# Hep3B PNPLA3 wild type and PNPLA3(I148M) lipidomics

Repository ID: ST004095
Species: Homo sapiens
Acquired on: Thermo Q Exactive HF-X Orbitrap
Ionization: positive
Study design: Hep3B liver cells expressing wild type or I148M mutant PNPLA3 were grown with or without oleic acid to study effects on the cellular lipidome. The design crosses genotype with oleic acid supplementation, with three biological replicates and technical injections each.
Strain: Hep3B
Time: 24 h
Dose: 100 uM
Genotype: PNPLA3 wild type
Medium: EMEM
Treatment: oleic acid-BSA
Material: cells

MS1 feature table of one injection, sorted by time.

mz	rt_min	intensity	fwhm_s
713.6557	20.94	1.1e6	12
914.8174	20.95	7.1e6	5
911.7452	20.95	6.9e6	6
891.7166	20.95	4.4e6	5
891.9021	20.95	3.6e6	5
891.7369	20.95	3.1e6	4
1768.5555	20.95	2.9e6	5
663.4531	20.95	2.5e6	19
898.6349	20.97	3.2e6	5
883.1029	20.97	3.1e6	5
1563.4014	20.97	2.3e6	5
899.6529	20.97	2.1e6	5
884.0871	20.97	2.0e6	5
222.6998	20.97	1.6e6	6
222.7064	20.97	1.6e6	4
590.5215	20.97	9.2e5	11
669.6229	20.97	7.1e5	8
716.6327	20.98	4.3e6	7
1590.4212	20.98	2.9e6	6
274.2736	20.98	2.3e6	19
857.4166	20.98	1.9e6	4
352.2453	20.98	1.0e6	12
920.8255	21.00	6.5e6	4
885.7305	21.00	4.1e6	4
665.6546	21.00	3.9e6	58
563.5030	21.00	3.6e6	10
718.6447	21.00	2.7e6	11
658.5956	21.00	2.1e6	12
683.6569	21.00	2.0e6	19
1717.5280	21.00	1.5e6	4
707.6023	21.00	1.5e6	5
216.1963	21.00	1.2e6	4
947.8018	21.00	1.1e6	8
234.0969	21.00	1.1e6	5
665.5977	21.01	4.6e6	21
1686.5570	21.01	3.5e6	4
872.2794	21.01	2.1e6	4
1685.5524	21.01	1.8e6	4
745.6557	21.03	5.9e6	19
1011.8328	21.03	5.4e6	5
843.7404	21.03	5.3e6	4
699.6028	21.03	2.9e6	20
1062.9042	21.03	2.2e6	4
1027.8086	21.03	2.1e6	4
967.8796	21.03	1.4e6	11
760.5823	21.03	1.2e6	12
1752.5988	21.03	9.1e5	9
679.5667	21.03	6.9e5	4
703.6253	21.04	6.7e6	21
723.6011	21.04	3.6e6	15
949.7610	21.04	2.4e6	4
1037.8955	21.04	1.7e6	4
729.6573	21.04	1.7e6	17
895.8156	21.04	1.4e6	4
664.4566	21.04	1.3e6	10
384.3255	21.04	1.1e6	14
973.8158	21.04	1.1e6	4
246.1009	21.04	9.3e5	5
1001.7923	21.06	3.2e6	4
687.6305	21.06	2.4e6	19
759.6722	21.06	1.3e6	17
556.4415	21.06	1.1e6	10
565.5652	21.06	8.6e5	4
742.6484	21.07	7.7e6	4
909.7880	21.07	5.0e6	4
994.8760	21.07	3.4e6	4
370.3544	21.07	2.7e6	3
1059.9107	21.07	1.6e6	4
419.3149	21.07	1.6e6	13
1000.8970	21.07	1.1e6	9
663.6399	21.07	1.1e6	5
1893.6798	21.08	3.7e6	4
995.8794	21.08	3.5e6	6
972.8930	21.10	4.8e6	6
1867.6617	21.10	3.4e6	6
205.0702	21.11	5.8e6	4
971.8771	21.11	5.1e6	8
204.9648	21.11	4.9e6	4
232.7071	21.11	4.3e6	6
939.2125	21.13	6.9e6	6
922.5953	21.13	6.8e6	6
204.8472	21.13	6.8e6	4
913.8203	21.13	4.6e6	4
232.7144	21.13	4.2e6	7
204.8532	21.13	3.9e6	4
232.9581	21.13	3.1e6	5
232.9650	21.13	2.9e6	5
930.6148	21.13	2.9e6	4
201.9567	21.14	5.1e6	5
923.5850	21.14	4.2e6	6
201.9624	21.14	3.1e6	4
915.8289	21.14	1.7e6	5
202.0681	21.16	6.5e6	5
202.1796	21.16	4.4e6	5
1823.6069	21.16	4.2e6	5
202.0740	21.16	3.8e6	5
202.1853	21.16	2.4e6	4
887.8042	21.17	3.4e6	5
226.4547	21.17	2.3e6	6
226.4607	21.17	2.1e6	5
1797.5871	21.19	5.7e6	5
960.8576	21.19	5.4e6	6
912.8448	21.19	5.3e6	6
925.7626	21.19	5.0e6	5
226.2036	21.19	3.7e6	6
226.2102	21.19	3.1e6	6
526.4309	21.19	2.3e6	41
905.3467	21.19	2.3e6	5
1771.5688	21.21	5.9e6	4
896.9207	21.21	5.1e6	6
302.7914	21.21	2.0e6	11
887.4999	21.22	4.0e6	4
274.2737	21.22	2.6e6	34
219.7061	21.22	2.4e6	5
219.9567	21.22	1.8e6	4
1745.5615	21.23	3.3e6	4
640.6024	21.23	2.8e6	5
219.6999	21.23	2.3e6	5
899.7447	21.25	4.0e6	5
1006.8767	21.25	3.7e6	4
1527.4006	21.25	2.5e6	5
1779.6321	21.25	1.7e6	4
1502.3861	21.26	4.4e6	6
943.8490	21.26	1.6e6	4
213.1964	21.26	1.1e6	4
1289.1877	21.28	6.2e6	7
873.7303	21.28	4.6e6	4
683.6077	21.28	4.2e6	30
981.8648	21.28	2.8e6	4
909.8310	21.28	2.7e6	4
1753.6162	21.28	1.6e6	4
1871.6913	21.28	9.8e5	6
935.8021	21.29	5.5e6	5
994.8786	21.29	3.7e6	5
671.5741	21.29	3.1e6	4
1912.7596	21.29	1.7e6	5
937.8069	21.29	1.5e6	4
1268.1293	21.29	1.2e6	4
1020.8972	21.29	9.8e5	7
1237.1547	21.31	3.3e6	5
1013.8481	21.31	2.8e6	5
1859.7228	21.31	2.6e6	4
243.2105	21.31	1.8e6	6
257.2259	21.31	1.5e6	5
1885.7288	21.31	1.5e6	4
259.2418	21.31	1.1e6	4
952.7790	21.31	1.0e6	4
273.1846	21.31	9.6e5	14
1835.7153	21.31	9.1e5	4
233.2261	21.31	8.4e5	5
229.1948	21.31	7.7e5	5
371.3153	21.31	5.1e5	14
1805.6499	21.31	5.0e5	6
1808.6970	21.32	5.1e6	4
1341.2186	21.32	3.5e6	5
697.5894	21.32	1.8e6	5
614.5867	21.32	1.5e6	4
954.8478	21.32	1.1e6	5
215.1792	21.32	1.0e6	4
287.2729	21.32	9.3e5	7
211.1326	21.32	6.8e5	13
1029.8236	21.32	6.1e5	12
916.8316	21.34	5.3e6	6
969.8666	21.34	2.9e6	6
987.8328	21.34	2.5e6	8
367.3356	21.34	1.1e6	5
955.8515	21.34	1.1e6	5
383.3668	21.34	9.3e5	7
713.6552	21.34	8.7e5	18
424.3628	21.34	6.8e5	12
1883.6898	21.34	5.5e5	6
645.5807	21.35	3.4e6	5
961.8177	21.35	2.8e6	12
1000.8898	21.35	2.5e6	7
570.4573	21.35	2.0e6	31
965.7937	21.35	1.9e6	5
888.8373	21.35	1.4e6	4
1003.8083	21.35	8.9e5	8
1038.9117	21.35	8.5e5	10
716.5515	21.35	7.7e5	9
965.8527	21.35	6.3e5	4
978.7952	21.35	5.4e5	5
1910.7164	21.35	5.0e5	9
746.6583	21.37	4.1e6	13
617.5493	21.37	1.9e6	6
482.4050	21.37	1.5e6	227
1846.6793	21.37	1.5e6	5
383.3304	21.37	1.4e6	5
663.6395	21.37	1.0e6	13
786.5993	21.37	8.0e5	13
672.5256	21.37	7.1e5	9
1567.4331	21.37	7.0e5	8
1857.6791	21.37	6.0e5	9
930.7911	21.37	5.2e5	4
725.6556	21.37	5.0e5	8
723.6014	21.38	6.3e6	16
974.8728	21.38	5.1e6	6
890.8156	21.38	4.9e6	5
939.7776	21.38	4.6e6	6
1367.2335	21.38	2.4e6	6
